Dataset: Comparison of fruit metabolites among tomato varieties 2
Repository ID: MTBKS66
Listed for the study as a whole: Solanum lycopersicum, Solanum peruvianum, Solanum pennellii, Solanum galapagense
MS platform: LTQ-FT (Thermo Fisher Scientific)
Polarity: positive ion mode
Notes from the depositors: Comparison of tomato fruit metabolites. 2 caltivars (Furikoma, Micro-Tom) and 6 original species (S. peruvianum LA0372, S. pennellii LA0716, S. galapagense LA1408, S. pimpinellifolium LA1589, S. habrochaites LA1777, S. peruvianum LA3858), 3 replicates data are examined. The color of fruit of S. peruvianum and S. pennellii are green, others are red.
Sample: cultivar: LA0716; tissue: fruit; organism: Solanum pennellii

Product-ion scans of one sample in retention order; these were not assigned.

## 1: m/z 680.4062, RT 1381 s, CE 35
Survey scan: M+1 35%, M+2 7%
591.198  4, 606.342  8, 620.366  100, 662.416  5

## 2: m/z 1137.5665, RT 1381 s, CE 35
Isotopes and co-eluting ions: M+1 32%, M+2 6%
458.329  5, 459.327  4, 1076.560  50, 1077.473  100, 1119.582  12

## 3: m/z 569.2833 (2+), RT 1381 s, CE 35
288.961  35, 462.860  38, 472.054  20, 478.637  44, 487.783  80, 504.254  31, 512.316  36, 523.207  27, 525.300  23, 537.364  100, 545.890  65, 548.113  51, 551.041  31, 752.443  27

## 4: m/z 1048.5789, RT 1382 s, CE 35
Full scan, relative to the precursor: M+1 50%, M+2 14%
916.558  4, 1030.499  100

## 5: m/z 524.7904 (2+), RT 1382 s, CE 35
184.155  20, 325.328  22, 340.178  26, 375.096  20, 387.416  28, 392.372  33, 405.959  26, 443.611  56, 460.088  34, 480.254  20, 481.732  30, 492.274  57, 506.195  100, 507.237  43

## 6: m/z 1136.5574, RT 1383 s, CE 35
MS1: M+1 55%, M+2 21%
458.365  6, 1076.370  100, 1118.509  8

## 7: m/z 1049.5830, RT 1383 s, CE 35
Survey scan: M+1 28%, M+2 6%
1031.499  100

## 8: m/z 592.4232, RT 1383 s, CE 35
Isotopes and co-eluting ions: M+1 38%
255.312  12, 574.441  100, 575.537  6

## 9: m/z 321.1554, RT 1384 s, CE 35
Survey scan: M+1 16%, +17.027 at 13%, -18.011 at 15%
121.158  11, 151.146  9, 208.219  7, 216.219  12, 219.086  17, 237.217  8, 254.143  8, 261.044  23, 263.251  9, 269.797  10, 293.078  39, 295.365  9, 303.173  100, 304.221  11

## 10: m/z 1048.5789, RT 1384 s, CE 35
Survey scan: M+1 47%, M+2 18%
916.455  4, 1030.464  100

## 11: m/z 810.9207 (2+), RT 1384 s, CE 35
666.003  17, 679.986  52, 680.984  7, 722.554  12, 736.530  100, 737.393  12, 788.052  22, 789.036  6, 793.074  9, 994.419  5, 1065.573  8, 1164.512  15, 1165.556  11, 1221.553  9

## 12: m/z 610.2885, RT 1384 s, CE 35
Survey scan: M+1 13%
195.079  14, 196.172  5, 236.248  7, 365.209  7, 366.196  11, 368.316  6, 369.242  8, 397.225  44, 398.185  97, 436.137  7, 437.204  10, 448.172  51, 449.142  100, 578.270  42

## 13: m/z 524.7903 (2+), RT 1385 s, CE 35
349.106  29, 359.219  24, 362.218  30, 365.196  43, 434.770  27, 443.469  77, 460.406  100, 488.446  35, 492.112  56, 493.481  29, 506.267  93, 507.047  28, 508.020  26, 865.451  35

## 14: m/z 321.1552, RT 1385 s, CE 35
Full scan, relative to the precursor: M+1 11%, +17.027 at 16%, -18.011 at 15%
100.105  6, 177.107  20, 192.135  9, 230.194  8, 249.195  9, 250.242  5, 274.903  11, 276.868  7, 279.321  11, 291.280  6, 293.152  9, 303.131  100, 311.752  15, 313.197  7

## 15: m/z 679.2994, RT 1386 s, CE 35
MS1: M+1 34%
464.214  17, 490.251  13, 508.106  9, 522.203  59, 611.201  7, 629.186  14, 643.112  27, 647.196  100, 661.150  6

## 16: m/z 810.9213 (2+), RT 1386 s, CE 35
666.051  13, 680.036  61, 680.909  5, 722.596  13, 727.812  5, 736.570  100, 737.393  13, 788.045  20, 793.205  7, 801.617  5, 1065.511  7, 1164.547  16, 1165.534  12, 1221.494  8

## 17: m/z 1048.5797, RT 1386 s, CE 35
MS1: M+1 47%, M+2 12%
430.367  4, 916.605  5, 1030.497  100

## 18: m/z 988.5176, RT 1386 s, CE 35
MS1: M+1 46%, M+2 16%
928.381  100, 970.361  6

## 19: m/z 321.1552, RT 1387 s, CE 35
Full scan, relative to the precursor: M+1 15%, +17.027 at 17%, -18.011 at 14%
122.141  8, 177.125  13, 181.077  11, 215.156  8, 218.926  7, 242.842  13, 262.715  17, 270.115  6, 279.731  12, 285.217  32, 291.185  9, 303.123  100, 304.262  12, 308.925  15

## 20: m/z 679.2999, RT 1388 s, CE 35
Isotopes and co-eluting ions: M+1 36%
401.186  5, 464.240  17, 490.143  14, 508.025  9, 522.198  81, 603.240  5, 611.235  8, 629.125  17, 643.180  46, 647.201  100, 661.147  9

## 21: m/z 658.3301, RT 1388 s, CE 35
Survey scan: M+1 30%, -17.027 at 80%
337.178  23, 467.365  12, 487.333  19, 496.177  43, 506.920  11, 553.939  12, 567.848  28, 573.992  13, 577.230  10, 610.379  11, 615.890  11, 626.145  14, 631.421  16, 640.312  100

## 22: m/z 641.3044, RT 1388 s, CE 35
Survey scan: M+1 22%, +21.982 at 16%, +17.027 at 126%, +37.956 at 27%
222.211  9, 397.220  27, 429.268  100, 448.243  25, 466.270  15, 478.931  19, 550.709  9, 597.155  22, 608.273  8, 609.325  56, 610.904  10, 613.220  97, 614.328  15, 623.267  85

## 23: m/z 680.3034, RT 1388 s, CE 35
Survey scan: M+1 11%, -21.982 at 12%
464.239  6, 465.245  14, 490.232  4, 491.240  13, 509.152  6, 522.364  29, 523.183  60, 604.056  5, 612.326  10, 620.362  39, 630.210  16, 644.158  48, 648.244  100, 662.231  15

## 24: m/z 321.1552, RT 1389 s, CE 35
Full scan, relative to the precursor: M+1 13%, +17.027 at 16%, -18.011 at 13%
177.105  22, 227.253  10, 241.154  8, 250.217  12, 261.028  10, 262.212  10, 265.314  27, 275.300  12, 279.321  13, 290.981  10, 293.337  13, 301.130  9, 303.201  100, 304.204  9

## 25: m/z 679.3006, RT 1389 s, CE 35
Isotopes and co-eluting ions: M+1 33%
401.126  4, 464.295  20, 490.201  16, 508.150  6, 522.133  88, 603.212  4, 611.306  7, 619.281  4, 629.248  18, 643.092  55, 647.207  100, 661.159  9

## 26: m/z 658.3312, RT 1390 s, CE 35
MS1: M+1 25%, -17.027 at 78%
194.923  17, 315.013  22, 440.019  20, 459.294  23, 478.046  59, 528.088  26, 544.549  28, 553.795  39, 567.604  20, 576.825  28, 622.607  32, 626.198  41, 636.626  20, 640.024  100

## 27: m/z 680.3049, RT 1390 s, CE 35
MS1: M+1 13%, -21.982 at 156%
464.164  6, 465.280  13, 490.200  5, 491.253  16, 509.073  9, 522.377  32, 523.190  63, 604.235  5, 612.206  11, 620.412  52, 630.209  16, 644.176  56, 648.214  100, 662.217  13

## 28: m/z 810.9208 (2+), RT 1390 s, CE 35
665.827  8, 666.554  9, 679.999  51, 722.365  5, 723.048  8, 727.716  7, 736.572  100, 737.414  11, 788.091  16, 793.550  7, 1065.402  7, 1164.502  18, 1165.497  9, 1221.552  7

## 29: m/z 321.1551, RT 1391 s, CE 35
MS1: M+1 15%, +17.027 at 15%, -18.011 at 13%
176.977  33, 201.198  10, 213.130  9, 227.089  5, 237.277  11, 249.946  7, 261.032  7, 265.130  7, 275.291  6, 279.115  5, 293.163  16, 303.194  100, 304.178  13, 306.101  9

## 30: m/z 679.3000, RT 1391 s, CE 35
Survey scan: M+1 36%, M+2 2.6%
401.207  6, 464.180  18, 490.140  18, 508.182  8, 522.195  92, 603.138  5, 611.181  9, 629.260  16, 643.166  54, 647.197  100, 661.132  9

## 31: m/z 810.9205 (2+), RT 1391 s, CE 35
665.850  14, 679.804  54, 680.420  39, 722.558  23, 736.275  100, 736.999  83, 787.887  13, 788.627  12, 792.832  9, 793.610  14, 1065.417  10, 1164.470  27, 1165.507  13, 1221.536  12

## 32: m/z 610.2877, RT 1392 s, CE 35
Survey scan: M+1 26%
195.078  15, 196.193  5, 236.257  6, 365.118  7, 366.204  15, 368.240  6, 369.291  10, 397.266  45, 398.277  100, 436.291  9, 437.288  12, 448.219  47, 449.194  99, 578.177  38

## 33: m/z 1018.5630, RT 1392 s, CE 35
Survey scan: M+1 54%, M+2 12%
416.422  7, 578.567  4, 886.503  5, 1000.486  100

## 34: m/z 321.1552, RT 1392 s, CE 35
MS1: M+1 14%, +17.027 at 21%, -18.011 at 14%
150.966  17, 158.952  15, 177.188  98, 232.262  20, 237.229  14, 252.135  15, 259.865  25, 274.986  21, 275.693  14, 293.140  32, 294.311  14, 303.075  100, 304.039  27, 312.257  16

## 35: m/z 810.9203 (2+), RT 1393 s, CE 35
666.063  23, 679.828  61, 680.488  36, 722.308  13, 723.058  12, 736.275  100, 736.948  90, 787.836  20, 788.581  18, 793.547  17, 1065.471  13, 1164.521  25, 1165.510  15, 1221.503  13

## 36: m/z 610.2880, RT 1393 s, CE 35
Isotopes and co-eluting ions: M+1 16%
195.049  17, 236.189  9, 365.141  6, 366.246  13, 368.185  7, 369.185  10, 397.280  47, 398.276  96, 436.203  8, 437.252  16, 448.178  49, 449.216  100, 578.257  38, 592.298  8

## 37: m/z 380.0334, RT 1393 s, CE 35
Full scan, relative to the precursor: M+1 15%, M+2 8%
311.900  100

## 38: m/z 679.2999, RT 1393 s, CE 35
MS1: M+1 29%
464.235  18, 490.164  15, 508.059  7, 522.135  88, 603.334  6, 611.197  8, 619.200  4, 629.189  17, 643.153  52, 647.161  100, 661.245  10

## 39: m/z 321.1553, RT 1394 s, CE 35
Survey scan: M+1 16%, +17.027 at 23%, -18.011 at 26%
109.098  36, 145.021  25, 177.111  100, 231.069  7, 249.195  11, 260.834  13, 263.153  12, 272.251  10, 274.719  10, 285.180  20, 293.166  8, 294.316  6, 303.255  79, 312.376  9

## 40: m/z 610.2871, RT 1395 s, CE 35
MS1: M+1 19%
195.048  15, 236.167  8, 365.137  8, 366.248  14, 369.241  10, 397.205  45, 398.247  100, 436.204  7, 437.209  14, 448.186  48, 449.161  100, 577.787  8, 578.413  32, 592.278  6

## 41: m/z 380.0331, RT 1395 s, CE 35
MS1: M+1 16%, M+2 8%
311.990  100

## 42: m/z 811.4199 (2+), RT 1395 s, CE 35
666.218  14, 680.273  54, 680.925  15, 722.807  15, 723.559  5, 736.712  100, 737.457  37, 788.484  20, 793.624  9, 1066.467  9, 1164.510  7, 1165.518  18, 1166.549  7, 1222.607  9

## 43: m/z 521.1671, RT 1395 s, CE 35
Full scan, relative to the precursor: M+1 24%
349.223  7, 359.279  9, 414.261  13, 415.409  10, 416.673  6, 425.078  11, 430.668  13, 449.322  17, 459.296  9, 460.366  9, 469.322  8, 502.488  7, 503.180  22, 511.985  100

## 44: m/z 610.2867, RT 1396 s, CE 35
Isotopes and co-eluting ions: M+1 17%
195.072  14, 196.096  8, 236.228  8, 366.177  10, 368.166  9, 369.300  10, 397.253  52, 398.334  100, 436.188  7, 437.201  9, 448.282  49, 449.319  94, 578.270  42, 592.169  6

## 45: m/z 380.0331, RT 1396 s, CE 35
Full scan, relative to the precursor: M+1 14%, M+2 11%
311.945  100

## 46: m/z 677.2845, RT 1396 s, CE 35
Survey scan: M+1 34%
457.334  17, 497.247  8, 506.155  8, 515.346  14, 520.312  26, 522.326  42, 527.073  9, 530.018  10, 596.090  15, 625.244  9, 627.154  26, 645.107  38, 659.076  100, 661.318  11

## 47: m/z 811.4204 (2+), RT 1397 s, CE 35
666.178  10, 680.393  43, 722.959  12, 736.947  100, 788.520  17, 794.088  8, 1066.389  5, 1164.581  7, 1165.549  14, 1166.533  4, 1222.595  6

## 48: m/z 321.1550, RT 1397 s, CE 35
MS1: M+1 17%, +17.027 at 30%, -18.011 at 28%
149.131  12, 156.099  13, 173.186  11, 195.183  17, 217.134  14, 249.171  8, 260.719  30, 265.162  13, 275.110  38, 277.256  9, 293.082  12, 303.163  100, 304.053  10, 312.142  18

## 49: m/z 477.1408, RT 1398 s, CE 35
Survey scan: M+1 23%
315.091  100

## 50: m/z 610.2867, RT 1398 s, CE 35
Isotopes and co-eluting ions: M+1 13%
195.070  15, 196.213  6, 236.144  7, 365.166  8, 366.236  14, 368.220  5, 369.199  8, 397.220  45, 398.228  100, 436.321  9, 437.257  10, 448.181  45, 449.181  96, 578.239  28

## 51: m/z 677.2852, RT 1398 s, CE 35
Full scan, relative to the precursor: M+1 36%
457.168  14, 515.308  30, 520.126  17, 522.357  52, 530.222  10, 617.512  15, 626.865  10, 631.555  9, 632.364  9, 641.191  18, 645.235  53, 646.776  29, 647.501  20, 659.183  100

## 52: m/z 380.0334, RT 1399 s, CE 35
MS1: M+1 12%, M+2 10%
311.933  100

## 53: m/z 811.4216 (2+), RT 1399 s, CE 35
666.255  14, 680.248  54, 681.020  19, 722.833  13, 723.486  7, 736.783  100, 737.478  37, 788.333  16, 793.743  12, 1066.513  11, 1164.589  8, 1165.564  19, 1166.540  6, 1222.468  7

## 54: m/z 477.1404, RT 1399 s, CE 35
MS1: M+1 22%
315.106  100

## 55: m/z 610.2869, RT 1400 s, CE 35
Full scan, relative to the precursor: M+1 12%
195.118  14, 236.222  7, 365.236  8, 366.280  14, 368.232  6, 369.238  11, 397.332  51, 398.317  99, 436.513  9, 437.372  10, 448.269  53, 449.233  100, 577.627  6, 578.382  36

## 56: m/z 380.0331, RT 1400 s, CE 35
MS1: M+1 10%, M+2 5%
311.876  100

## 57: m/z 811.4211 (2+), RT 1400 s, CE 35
666.144  16, 680.183  48, 681.091  22, 722.782  16, 723.477  6, 736.748  100, 737.447  33, 788.473  25, 793.633  7, 1066.516  10, 1164.496  9, 1165.480  21, 1221.785  6, 1222.556  8

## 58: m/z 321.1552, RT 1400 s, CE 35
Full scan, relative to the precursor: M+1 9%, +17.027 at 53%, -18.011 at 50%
151.094  15, 156.065  32, 162.008  15, 177.130  73, 254.242  16, 260.790  16, 275.238  42, 279.210  40, 288.361  15, 293.297  19, 299.194  21, 303.150  100, 306.301  25, 312.388  18

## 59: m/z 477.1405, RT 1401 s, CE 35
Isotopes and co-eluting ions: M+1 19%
315.099  100

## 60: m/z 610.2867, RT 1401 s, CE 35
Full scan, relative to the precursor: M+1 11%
195.063  15, 196.153  6, 236.177  8, 365.226  7, 366.210  13, 368.221  6, 369.240  9, 397.261  44, 398.271  95, 436.309  9, 437.232  13, 448.229  50, 449.193  100, 578.242  33

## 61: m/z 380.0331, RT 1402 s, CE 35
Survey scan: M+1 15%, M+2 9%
311.906  100

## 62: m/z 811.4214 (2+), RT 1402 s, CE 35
666.210  12, 666.944  7, 680.388  57, 722.946  15, 728.075  6, 736.825  100, 737.617  23, 788.576  20, 793.662  9, 1066.441  8, 1164.441  9, 1165.543  18, 1166.532  6, 1222.631  8

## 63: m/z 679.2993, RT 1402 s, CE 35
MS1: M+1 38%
401.307  5, 464.134  16, 490.206  13, 508.165  7, 522.175  32, 611.228  6, 629.232  13, 643.189  9, 647.160  100

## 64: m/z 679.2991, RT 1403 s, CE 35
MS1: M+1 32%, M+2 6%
401.124  6, 464.178  17, 490.052  13, 508.141  8, 522.126  34, 603.272  5, 611.119  5, 629.191  13, 643.134  8, 647.166  100

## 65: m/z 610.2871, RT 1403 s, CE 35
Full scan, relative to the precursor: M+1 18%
195.063  14, 196.179  5, 236.143  5, 366.263  15, 368.181  5, 369.188  8, 397.184  43, 398.245  100, 436.168  6, 437.207  15, 448.171  44, 449.210  91, 578.280  33, 592.299  5

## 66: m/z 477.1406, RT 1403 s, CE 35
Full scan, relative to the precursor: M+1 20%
315.140  100

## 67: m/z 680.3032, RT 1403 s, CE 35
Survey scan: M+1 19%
464.249  6, 465.369  15, 491.306  12, 508.995  7, 522.271  11, 523.134  28, 604.241  5, 612.383  5, 620.275  4, 630.235  15, 644.187  8, 647.720  23, 648.330  100, 662.128  4

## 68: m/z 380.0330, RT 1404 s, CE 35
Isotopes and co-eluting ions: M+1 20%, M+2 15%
311.958  100

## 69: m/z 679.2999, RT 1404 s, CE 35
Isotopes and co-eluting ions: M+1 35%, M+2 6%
464.159  17, 490.121  14, 508.063  8, 522.253  30, 611.223  6, 629.187  14, 643.260  6, 647.282  100

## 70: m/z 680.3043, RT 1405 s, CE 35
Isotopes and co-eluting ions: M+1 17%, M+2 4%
464.150  4, 465.203  14, 491.151  10, 509.149  7, 522.318  11, 523.194  21, 604.255  5, 612.188  6, 630.117  13, 644.169  9, 648.163  100

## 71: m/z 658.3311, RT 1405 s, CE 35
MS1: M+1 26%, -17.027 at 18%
303.099  80, 361.761  15, 456.411  23, 467.299  17, 482.766  20, 495.400  33, 496.458  89, 498.176  17, 559.871  22, 576.751  37, 577.426  36, 626.028  52, 639.959  100, 640.954  76

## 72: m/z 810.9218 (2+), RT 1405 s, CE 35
666.045  22, 680.009  85, 722.288  14, 723.019  10, 736.269  100, 736.978  93, 788.061  26, 793.174  11, 994.451  9, 1065.398  13, 1164.422  25, 1165.469  13, 1221.445  13, 1222.585  8

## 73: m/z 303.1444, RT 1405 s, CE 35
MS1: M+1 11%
97.046  5, 109.118  45, 127.005  56, 131.069  5, 155.062  6, 166.987  4, 196.907  48, 215.065  97, 285.158  100

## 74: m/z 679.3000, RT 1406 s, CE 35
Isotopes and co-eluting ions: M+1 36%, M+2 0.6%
401.236  4, 464.238  17, 490.218  13, 508.074  9, 522.153  32, 603.298  4, 611.185  5, 629.128  12, 643.169  7, 647.190  100

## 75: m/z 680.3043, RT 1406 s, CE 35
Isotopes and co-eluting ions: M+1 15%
464.168  5, 465.213  13, 491.137  11, 508.997  7, 522.340  10, 523.262  21, 604.203  4, 612.252  4, 630.316  11, 644.194  6, 648.158  100

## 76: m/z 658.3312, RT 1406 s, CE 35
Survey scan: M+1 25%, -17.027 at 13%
303.173  42, 337.178  18, 420.302  11, 437.031  16, 454.334  12, 460.212  10, 466.009  9, 467.220  9, 528.399  11, 531.831  9, 577.040  27, 626.231  29, 639.457  10, 640.129  100

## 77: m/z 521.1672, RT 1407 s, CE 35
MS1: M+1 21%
177.033  28, 296.193  18, 330.187  27, 341.388  19, 343.819  41, 345.235  29, 360.147  45, 361.037  100, 433.056  17, 440.151  26, 502.678  55, 503.425  41, 504.752  85, 505.403  28

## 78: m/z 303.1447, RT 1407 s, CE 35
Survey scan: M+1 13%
97.077  6, 109.128  46, 127.067  53, 155.081  6, 167.123  4, 196.869  51, 215.134  96, 285.124  100

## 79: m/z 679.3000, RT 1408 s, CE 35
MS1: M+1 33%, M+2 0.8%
401.255  5, 464.162  18, 490.133  14, 508.003  8, 522.143  31, 603.181  4, 611.126  7, 629.142  12, 643.129  8, 647.163  100

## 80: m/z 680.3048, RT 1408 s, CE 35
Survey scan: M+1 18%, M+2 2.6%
464.195  4, 465.272  12, 491.185  10, 509.132  6, 522.286  9, 523.137  23, 612.266  5, 630.294  10, 644.104  7, 648.143  100

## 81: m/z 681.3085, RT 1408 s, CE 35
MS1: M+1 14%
465.258  7, 466.331  11, 492.168  9, 510.158  7, 523.240  8, 524.188  21, 613.140  5, 631.221  12, 645.203  7, 649.168  100

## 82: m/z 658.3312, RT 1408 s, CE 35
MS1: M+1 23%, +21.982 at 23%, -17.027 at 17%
303.022  14, 467.054  14, 477.759  35, 478.694  13, 496.361  47, 497.280  21, 538.361  29, 555.311  18, 577.183  15, 594.723  13, 626.294  27, 631.157  16, 640.315  100, 641.309  44

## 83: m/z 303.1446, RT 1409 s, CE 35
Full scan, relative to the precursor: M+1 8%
97.012  5, 109.084  38, 127.094  53, 155.038  8, 196.939  43, 215.084  86, 285.095  100

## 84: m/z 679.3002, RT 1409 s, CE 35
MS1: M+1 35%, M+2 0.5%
401.177  4, 464.217  17, 490.211  12, 508.042  8, 522.212  33, 603.061  5, 611.179  5, 629.114  10, 643.159  7, 647.184  100

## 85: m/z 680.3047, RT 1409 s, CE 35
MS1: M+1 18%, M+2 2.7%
464.369  4, 465.305  12, 490.154  4, 491.153  14, 508.991  5, 522.245  11, 523.133  28, 604.294  5, 612.252  7, 630.078  14, 644.114  8, 647.503  9, 648.184  100

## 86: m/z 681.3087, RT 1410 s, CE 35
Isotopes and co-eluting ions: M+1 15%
465.284  8, 466.232  10, 491.319  6, 492.276  10, 510.064  8, 522.070  4, 523.170  11, 524.246  23, 613.399  5, 631.065  14, 645.208  10, 648.500  14, 649.283  100, 663.172  4

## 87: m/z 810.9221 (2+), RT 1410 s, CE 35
666.089  22, 680.055  84, 681.023  9, 722.678  18, 736.338  100, 737.024  69, 788.118  23, 793.017  9, 793.776  7, 1065.424  12, 1066.414  9, 1164.490  28, 1165.602  16, 1221.449  11

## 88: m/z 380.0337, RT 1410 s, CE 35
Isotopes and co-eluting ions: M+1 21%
295.101  6, 302.155  7, 311.909  100

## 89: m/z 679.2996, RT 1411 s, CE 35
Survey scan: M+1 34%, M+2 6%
401.225  5, 464.235  15, 490.186  15, 508.019  8, 522.106  30, 603.142  5, 611.279  5, 629.145  13, 643.189  6, 647.177  100

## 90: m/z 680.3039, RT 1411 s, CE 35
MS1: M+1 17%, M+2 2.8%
464.192  4, 465.265  12, 491.247  11, 509.084  6, 522.176  8, 523.198  26, 604.197  5, 612.287  5, 630.109  11, 644.243  7, 648.136  100

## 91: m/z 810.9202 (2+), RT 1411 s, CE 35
665.879  15, 666.480  11, 679.794  49, 680.435  49, 722.305  12, 723.006  15, 736.244  100, 736.968  83, 788.081  34, 793.995  11, 1065.349  17, 1164.488  22, 1165.493  15, 1221.481  12
